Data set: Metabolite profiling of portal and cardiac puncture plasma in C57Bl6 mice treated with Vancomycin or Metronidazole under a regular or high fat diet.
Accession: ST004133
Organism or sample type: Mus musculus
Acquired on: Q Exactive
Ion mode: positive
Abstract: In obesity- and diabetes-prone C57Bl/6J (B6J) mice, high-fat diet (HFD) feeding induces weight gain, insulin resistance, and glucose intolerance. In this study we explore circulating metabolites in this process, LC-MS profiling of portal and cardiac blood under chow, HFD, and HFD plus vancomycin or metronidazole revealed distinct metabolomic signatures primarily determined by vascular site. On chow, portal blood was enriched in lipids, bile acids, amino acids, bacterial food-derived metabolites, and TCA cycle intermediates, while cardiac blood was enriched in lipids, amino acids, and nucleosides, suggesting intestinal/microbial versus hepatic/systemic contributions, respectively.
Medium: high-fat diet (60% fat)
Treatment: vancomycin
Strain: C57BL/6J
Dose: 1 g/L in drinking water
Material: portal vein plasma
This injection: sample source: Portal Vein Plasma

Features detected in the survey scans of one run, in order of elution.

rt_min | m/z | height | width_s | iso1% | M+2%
1.93 | 234.132 | 1.4e6 | 2 | - | -
1.93 | 163.132 | 1.3e6 | 24 | 8 | -
1.93 | 301.116 | 1.2e6 | 2 | 29 | -
1.93 | 333.142 | 1.1e6 | 2 | 21 | -
1.93 | 253.118 | 8.7e5 | 2 | - | -
1.93 | 76.271 | 8.3e5 | 2 | - | -
1.93 | 280.173 | 6.6e5 | 2 | - | -
1.93 | 302.230 | 6.5e5 | 2 | - | -
1.93 | 499.054 | 6.2e5 | 8 | - | -
1.93 | 172.169 | 5.8e5 | 3 | - | -
1.93 | 782.643 | 5.5e5 | 2 | - | -
1.93 | 417.183 | 5.3e5 | 3 | - | -
1.93 | 193.158 | 4.9e5 | 2 | - | -
1.93 | 256.225 | 4.8e5 | 2 | - | -
1.93 | 361.137 | 4.8e5 | 2 | - | -
1.93 | 242.210 | 4.7e5 | 2 | - | -
1.93 | 183.077 | 4.6e5 | 2 | - | -
1.93 | 738.526 | 4.6e5 | 2 | 54 | -
1.93 | 76.384 | 4.4e5 | 2 | - | -
1.93 | 468.386 | 4.1e5 | 1 | - | -
1.93 | 150.091 | 3.9e5 | 2 | - | -
1.93 | 462.264 | 3.9e5 | 2 | - | -
1.93 | 393.048 | 3.9e5 | 8 | - | -
1.93 | 287.194 | 3.5e5 | 3 | - | -
1.93 | 274.199 | 3.4e5 | 4 | - | -
1.93 | 503.048 | 3.1e5 | 4 | - | -
1.93 | 328.318 | 3.1e5 | 2 | - | -
1.93 | 223.987 | 3.1e5 | 17 | - | -
1.93 | 212.163 | 3.1e5 | 2 | - | -
1.93 | 482.402 | 3.1e5 | 2 | - | -
1.93 | 232.189 | 3.0e5 | 2 | - | -
1.93 | 734.571 | 2.9e5 | 2 | - | -
1.93 | 172.132 | 2.9e5 | 3 | - | -
1.93 | 306.189 | 2.8e5 | 4 | - | -
1.93 | 101.059 | 2.7e5 | 3 | - | -
1.93 | 511.346 | 2.6e5 | 2 | - | -
1.93 | 526.429 | 2.4e5 | 1 | - | -
1.93 | 216.195 | 2.3e5 | 3 | - | -
1.93 | 152.070 | 2.3e5 | 3 | - | -
1.93 | 200.164 | 2.3e5 | 2 | - | -
1.93 | 183.137 | 2.2e5 | 2 | - | -
1.93 | 346.145 | 2.2e5 | 2 | - | -
1.93 | 326.303 | 2.1e5 | 2 | - | -
1.93 | 186.148 | 2.0e5 | 2 | - | -
1.93 | 426.318 | 1.9e5 | 2 | - | -
1.93 | 716.559 | 1.9e5 | 1 | - | -
1.93 | 472.225 | 1.9e5 | 1 | - | -
1.93 | 240.194 | 1.8e5 | 2 | - | -
1.93 | 252.143 | 1.8e5 | 2 | - | -
1.93 | 316.246 | 1.7e5 | 2 | - | -
1.93 | 164.106 | 1.7e5 | 2 | - | -
1.93 | 181.025 | 1.5e6 | 2 | - | -
1.93 | 198.052 | 1.1e6 | 2 | - | -
1.93 | 173.116 | 9.8e5 | 4 | - | -
1.93 | 347.219 | 7.9e5 | 2 | 25 | -
1.93 | 288.215 | 7.0e5 | 2 | - | -
1.93 | 531.307 | 5.0e5 | 2 | 26 | -
1.93 | 216.158 | 4.4e5 | 3 | - | -
1.93 | 209.153 | 3.9e5 | 3 | - | -
1.93 | 279.091 | 3.6e5 | 2 | - | -
1.93 | 190.143 | 3.2e5 | 3 | - | -
1.93 | 175.147 | 3.1e5 | 2 | - | -
1.93 | 169.121 | 2.8e5 | 2 | - | -
1.93 | 300.287 | 2.7e5 | 2 | - | -
1.93 | 115.075 | 2.6e5 | 3 | - | -
1.93 | 198.148 | 2.5e5 | 2 | - | -
1.93 | 673.281 | 2.4e5 | 1 | - | -
1.93 | 200.200 | 2.2e5 | 2 | - | -
1.93 | 227.182 | 2.1e5 | 2 | - | -
1.93 | 496.418 | 2.0e5 | 2 | - | -
1.93 | 179.142 | 2.0e5 | 1 | - | -
1.93 | 76.383 | 2.0e5 | 2 | - | -
1.93 | 187.132 | 1.9e5 | 2 | - | -
1.93 | 203.145 | 1.7e5 | 1 | - | -
1.93 | 198.075 | 1.6e5 | 2 | - | -
1.93 | 682.555 | 1.6e5 | 2 | - | -
1.94 | 71.085 | 1.4e6 | 1 | - | -
1.94 | 246.058 | 8.2e5 | 2 | - | -
1.94 | 256.189 | 4.1e5 | 3 | - | -
1.94 | 242.173 | 3.6e5 | 3 | - | -
1.94 | 344.094 | 3.0e5 | 2 | - | -
1.94 | 132.101 | 2.5e5 | 4 | - | -
1.94 | 112.111 | 2.4e5 | 3 | - | -
1.94 | 107.070 | 1.9e5 | 3 | - | -
1.94 | 202.143 | 1.9e5 | 4 | - | -
1.94 | 232.042 | 1.8e5 | 2 | - | -
1.94 | 184.132 | 1.7e5 | 4 | - | -
1.94 | 258.058 | 1.7e5 | 2 | - | -
1.94 | 141.000 | 4.3e5 | 5 | - | -
1.94 | 84.080 | 1.7e5 | 2 | - | -
1.94 | 111.020 | 1.7e5 | 4 | - | -
1.95 | 207.158 | 2.2e6 | 5 | 11 | -
1.95 | 158.026 | 1.2e6 | 5 | - | -
1.95 | 344.225 | 2.9e5 | 12 | - | -
1.95 | 73.064 | 2.2e5 | 4 | - | -
1.95 | 71.085 | 1.3e6 | 2 | - | -
1.95 | 304.298 | 4.6e5 | 5 | - | -
1.95 | 261.131 | 3.5e5 | 4 | - | -
1.95 | 224.184 | 3.2e5 | 5 | - | -
1.95 | 682.121 | 1.9e5 | 3 | 71 | -
1.96 | 83.060 | 9.9e5 | 4 | - | -
1.96 | 286.210 | 4.2e5 | 5 | 22 | -
1.96 | 105.090 | 3.7e5 | 5 | - | -
1.96 | 131.106 | 3.3e5 | 5 | - | -
1.96 | 283.173 | 3.9e5 | 9 | - | -
1.96 | 262.178 | 3.4e5 | 6 | - | -
1.96 | 332.329 | 3.2e5 | 6 | - | -
1.96 | 170.117 | 1.9e5 | 5 | - | -
1.97 | 244.062 | 6.4e5 | 5 | - | -
1.97 | 87.080 | 4.4e5 | 4 | - | -
1.97 | 140.106 | 4.1e5 | 12 | - | -
1.97 | 130.049 | 2.1e5 | 7 | - | -
1.97 | 256.174 | 5.0e5 | 19 | - | -
1.97 | 269.184 | 3.0e5 | 5 | - | -
1.97 | 461.855 | 2.8e5 | 3 | - | -
1.97 | 203.127 | 2.2e5 | 3 | - | -
1.97 | 133.085 | 2.0e5 | 12 | - | -
1.97 | 274.076 | 1.7e5 | 7 | - | -
1.97 | 128.106 | 1.5e5 | 4 | - | -
1.97 | 188.066 | 1.4e6 | 5 | - | -
1.97 | 156.039 | 6.4e5 | 4 | - | -
1.97 | 463.853 | 2.7e5 | 3 | - | -
1.97 | 130.158 | 1.6e5 | 6 | - | -
1.98 | 79.021 | 4.8e5 | 35 | - | -
1.99 | 231.071 | 2.2e6 | 5 | 7 | -
1.99 | 369.349 | 1.1e6 | 19 | 33 | -
1.99 | 240.151 | 1.6e5 | 15 | - | -
2.00 | 391.051 | 3.8e5 | 10 | - | -
2.01 | 338.048 | 1.3e6 | 8 | - | -
2.01 | 340.045 | 1.0e6 | 10 | - | -
2.01 | 446.051 | 9.1e5 | 9 | - | -
2.01 | 717.055 | 5.7e5 | 10 | 14 | -
2.01 | 448.048 | 5.4e5 | 9 | - | -
2.01 | 501.051 | 4.1e5 | 8 | - | -
2.01 | 177.043 | 4.0e5 | 9 | - | -
2.01 | 179.040 | 3.7e5 | 8 | - | -
2.01 | 442.057 | 3.0e5 | 8 | - | -
2.01 | 395.045 | 1.8e5 | 6 | - | -
2.01 | 495.060 | 1.8e5 | 7 | - | -
2.01 | 389.054 | 1.7e5 | 8 | - | -
2.01 | 713.061 | 1.3e6 | 9 | 10 | 79
2.01 | 711.064 | 1.2e6 | 8 | 11 | -
2.01 | 444.054 | 9.0e5 | 9 | - | -
2.01 | 336.051 | 7.1e5 | 7 | - | -
2.01 | 300.199 | 6.0e5 | 16 | - | -
2.01 | 497.057 | 4.7e5 | 9 | - | -
2.01 | 342.042 | 4.2e5 | 8 | - | -
2.01 | 287.042 | 2.9e5 | 8 | - | -
2.01 | 283.048 | 2.7e5 | 8 | - | -
2.01 | 450.045 | 2.1e5 | 9 | - | -
2.02 | 709.067 | 5.9e5 | 9 | - | -
2.02 | 285.045 | 4.8e5 | 8 | - | -
2.02 | 460.266 | 3.1e5 | 12 | - | -
2.03 | 320.241 | 2.2e5 | 14 | 15 | -
2.03 | 102.127 | 9.6e5 | 7 | - | -
2.03 | 139.122 | 2.7e5 | 9 | - | -
2.04 | 232.153 | 1.6e6 | 8 | 9 | -
2.04 | 143.154 | 3.0e5 | 11 | - | -
2.06 | 171.185 | 4.0e5 | 13 | 14 | -
2.07 | 167.153 | 2.6e5 | 10 | - | -
2.08 | 251.184 | 1.6e5 | 16 | - | -
2.08 | 130.060 | 4.7e5 | 29 | - | -
2.10 | 85.039 | 2.2e5 | 29 | - | -
2.11 | 94.065 | 1.6e5 | 22 | - | -
2.14 | 240.179 | 1.8e5 | 13 | - | -
2.14 | 206.080 | 1.6e5 | 7 | - | -
2.21 | 624.442 | 3.5e5 | 6 | 40 | -
2.22 | 225.998 | 6.4e5 | 5 | 10 | 10
2.25 | 333.188 | 5.9e5 | 6 | 18 | -
2.25 | 146.980 | 3.4e5 | 2 | - | -
2.25 | 350.215 | 1.7e5 | 7 | - | -
2.26 | 144.981 | 4.9e5 | 2 | - | -
2.27 | 371.121 | 2.6e5 | 4 | - | -
2.28 | 417.182 | 2.3e5 | 12 | 20 | -
2.28 | 372.125 | 1.8e6 | 7 | 18 | 4
2.28 | 389.151 | 2.9e5 | 6 | 20 | -
2.28 | 112.075 | 1.5e5 | 9 | - | -
2.28 | 253.118 | 1.8e5 | 5 | - | -
2.29 | 336.235 | 4.2e5 | 4 | 15 | -
2.29 | 380.334 | 2.7e5 | 2 | 24 | -
2.29 | 227.087 | 1.7e5 | 3 | - | -
2.30 | 255.157 | 9.7e5 | 4 | 17 | -
2.30 | 291.178 | 9.1e5 | 3 | 14 | -
2.30 | 274.171 | 7.2e5 | 4 | 9 | -
2.30 | 248.147 | 4.1e5 | 4 | - | -
2.30 | 195.101 | 3.5e5 | 3 | - | -
2.30 | 313.160 | 3.3e5 | 3 | - | -
2.30 | 151.075 | 2.3e6 | 3 | 9 | -
2.30 | 123.080 | 1.8e6 | 3 | 8 | -
2.30 | 205.106 | 8.7e5 | 3 | 10 | -
2.30 | 141.090 | 8.3e5 | 5 | - | -
2.30 | 150.091 | 3.9e5 | 2 | - | -
2.30 | 172.169 | 3.8e5 | 2 | - | -
2.30 | 177.090 | 2.8e5 | 3 | - | -
2.30 | 277.162 | 1.8e5 | 3 | - | -
2.31 | 301.116 | 1.5e6 | 5 | 17 | -
2.31 | 315.131 | 7.0e5 | 4 | 22 | -
2.31 | 256.225 | 5.5e5 | 2 | 20 | -
2.31 | 137.095 | 4.5e5 | 3 | 13 | -
2.31 | 261.131 | 4.2e5 | 3 | 12 | -
